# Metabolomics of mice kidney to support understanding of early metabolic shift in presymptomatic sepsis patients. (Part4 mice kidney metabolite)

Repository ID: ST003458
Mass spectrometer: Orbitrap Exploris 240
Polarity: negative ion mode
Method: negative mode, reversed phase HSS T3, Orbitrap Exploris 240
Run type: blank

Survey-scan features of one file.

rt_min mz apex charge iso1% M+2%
11.74 611.717 2.9e4 - - -
11.74 728.811 2.8e4 - - -
11.76 680.057 9.6e4 1 65 41
11.76 186.853 4.1e4 - - -
11.76 619.766 4.1e4 - - -
11.76 437.814 3.1e4 - - -
11.76 319.890 2.9e4 - - -
11.76 369.877 2.7e4 - - -
11.76 330.826 2.6e4 - - -
11.76 669.749 2.5e4 - - -
11.77 425.170 3.6e4 - - -
11.77 233.890 3.6e4 - - -
11.78 227.796 3.4e4 - - -
11.78 579.813 3.2e4 - - -
11.78 374.132 3.0e4 - - -
11.78 321.872 2.9e4 - - -
11.79 302.874 3.7e4 - - -
11.79 210.867 3.6e4 - - -
11.79 136.906 3.3e4 - - -
11.79 276.897 3.0e4 - - -
11.79 654.720 2.4e4 - - -
11.80 228.897 3.0e4 - - -
11.80 256.868 2.8e4 - - -
11.81 793.690 4.1e4 - - -
11.81 257.920 3.9e4 - - -
11.81 690.749 3.4e4 - - -
11.81 218.952 3.1e4 - - -
11.81 160.893 2.9e4 - - -
11.81 186.934 2.9e4 - - -
11.82 223.902 1.2e5 - - -
11.82 673.742 5.4e4 - - -
11.82 464.163 4.5e4 - - -
11.82 202.929 4.1e4 - - -
11.82 115.957 4.0e4 - - -
11.82 778.710 3.8e4 - - -
11.82 306.859 3.5e4 - - -
11.82 146.884 3.3e4 - - -
11.83 527.808 4.8e4 - - -
11.83 340.203 3.8e4 - - -
11.83 236.879 3.8e4 - - -
